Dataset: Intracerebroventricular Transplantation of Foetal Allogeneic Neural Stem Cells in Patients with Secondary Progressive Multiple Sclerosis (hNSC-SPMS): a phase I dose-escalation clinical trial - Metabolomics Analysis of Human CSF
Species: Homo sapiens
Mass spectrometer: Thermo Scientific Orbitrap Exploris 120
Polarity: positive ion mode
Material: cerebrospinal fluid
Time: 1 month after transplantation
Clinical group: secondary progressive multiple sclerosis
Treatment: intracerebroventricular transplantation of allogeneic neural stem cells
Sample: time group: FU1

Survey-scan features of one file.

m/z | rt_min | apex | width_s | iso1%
498.902 | 3.60 | 4.1e5 | 12 | 11
362.926 | 3.61 | 8.0e5 | 17 | 6
430.914 | 3.61 | 7.9e5 | 17 | -
610.185 | 3.61 | 1.9e5 | 7 | 54
634.876 | 3.61 | 1.2e5 | 13 | -
352.898 | 3.61 | 5.5e4 | 11 | -
488.873 | 3.61 | 5.4e4 | 11 | -
158.964 | 3.61 | 8.5e5 | 17 | -
227.955 | 3.61 | 1.2e5 | 16 | -
669.156 | 3.62 | 5.2e5 | 2 | 52
541.121 | 3.62 | 1.6e5 | 5 | -
777.136 | 3.62 | 6.5e4 | 1 | -
536.166 | 3.63 | 4.7e5 | 4 | 36
762.181 | 3.63 | 3.2e5 | 3 | 65
113.071 | 3.63 | 8.0e5 | 2 | 5
83.060 | 3.63 | 7.5e5 | 1 | -
110.071 | 3.63 | 2.6e5 | 2 | -
688.162 | 3.63 | 1.8e5 | 2 | 64
107.061 | 3.63 | 1.5e5 | 2 | -
767.137 | 3.63 | 1.4e5 | 4 | 62
101.071 | 3.63 | 1.3e5 | 2 | -
101.035 | 3.63 | 1.0e5 | 2 | -
125.071 | 3.63 | 8.7e4 | 1 | -
149.082 | 3.63 | 8.1e4 | 2 | -
165.113 | 3.63 | 8.0e4 | 2 | -
95.061 | 3.63 | 7.6e4 | 2 | -
746.154 | 3.63 | 5.7e4 | 2 | -
148.087 | 3.63 | 5.1e4 | 2 | -
693.117 | 3.64 | 1.9e5 | 2 | 63
158.096 | 3.64 | 1.0e5 | 17 | -
542.121 | 3.64 | 7.6e4 | 5 | -
171.149 | 3.64 | 6.0e4 | 17 | -
124.087 | 3.65 | 7.7e5 | 1 | -
87.092 | 3.65 | 2.5e5 | 1 | -
82.048 | 3.65 | 7.8e4 | 3 | -
88.112 | 3.65 | 7.6e4 | 9 | -
166.097 | 3.65 | 5.6e4 | 2 | -
269.211 | 3.65 | 5.1e4 | 2 | -
849.543 | 3.65 | 9.9e4 | 17 | -
113.964 | 3.65 | 7.1e4 | 2 | -
310.311 | 3.66 | 3.1e5 | 2 | 25
174.128 | 3.66 | 1.6e5 | 24 | -
110.522 | 3.66 | 1.0e5 | 2 | -
141.102 | 3.66 | 8.3e4 | 17 | -
689.482 | 3.66 | 7.8e4 | 1 | -
170.096 | 3.66 | 1.3e5 | 24 | -
217.105 | 3.66 | 1.1e5 | 14 | -
751.143 | 3.66 | 1.0e5 | 1 | -
745.192 | 3.67 | 8.7e5 | 2 | -
299.062 | 3.67 | 6.0e5 | 4 | -
780.192 | 3.67 | 5.9e5 | 2 | -
849.176 | 3.67 | 3.6e5 | 4 | 76
766.164 | 3.67 | 3.4e5 | 2 | 39
356.069 | 3.67 | 2.7e5 | 4 | -
727.162 | 3.67 | 2.5e5 | 3 | -
359.029 | 3.67 | 2.2e5 | 4 | -
852.172 | 3.67 | 1.1e5 | 4 | -
390.112 | 3.67 | 1.1e5 | 4 | -
188.092 | 3.67 | 9.1e4 | 3 | -
75.100 | 3.67 | 6.4e4 | 2 | -
309.025 | 3.67 | 5.6e4 | 2 | -
446.119 | 3.67 | 5.1e5 | 3 | -
917.165 | 3.67 | 3.5e5 | 4 | 61
308.026 | 3.67 | 3.0e5 | 4 | -
726.167 | 3.67 | 2.9e5 | 3 | -
504.108 | 3.67 | 2.4e5 | 3 | -
765.159 | 3.67 | 1.9e5 | 3 | -
281.051 | 3.67 | 1.9e5 | 4 | -
645.455 | 3.67 | 1.6e5 | 2 | -
373.081 | 3.67 | 1.5e5 | 3 | -
79.029 | 3.67 | 1.0e5 | 6 | -
791.247 | 3.67 | 1.0e5 | 4 | -
448.118 | 3.67 | 9.8e4 | 4 | -
67.042 | 3.67 | 9.2e4 | 5 | -
341.018 | 3.67 | 7.3e4 | 4 | -
298.082 | 3.68 | 1.7e5 | 2 | -
299.079 | 3.68 | 1.4e5 | 3 | -
73.046 | 3.68 | 7.1e4 | 3 | -
297.082 | 3.68 | 7.9e5 | 3 | -
463.131 | 3.68 | 5.3e5 | 1 | 34
429.089 | 3.68 | 5.3e5 | 3 | 25
331.284 | 3.68 | 5.2e5 | 1 | -
389.112 | 3.68 | 4.6e5 | 3 | -
746.190 | 3.68 | 3.0e5 | 3 | 36
313.274 | 3.68 | 2.6e5 | 1 | -
593.158 | 3.68 | 2.3e5 | 2 | -
224.063 | 3.68 | 2.0e5 | 2 | -
382.044 | 3.68 | 1.7e5 | 4 | -
225.060 | 3.68 | 1.4e5 | 3 | -
190.071 | 3.68 | 1.1e5 | 3 | -
391.109 | 3.68 | 9.0e4 | 4 | -
761.212 | 3.68 | 6.3e4 | 2 | -
225.043 | 3.68 | 5.0e4 | 3 | -
223.064 | 3.69 | 9.1e5 | 4 | -
372.100 | 3.69 | 7.5e5 | 3 | -
373.098 | 3.69 | 6.5e5 | 3 | -
503.108 | 3.69 | 6.5e5 | 3 | -
725.163 | 3.69 | 4.9e5 | 3 | -
248.059 | 3.69 | 4.6e5 | 4 | -
447.117 | 3.69 | 3.9e5 | 2 | -
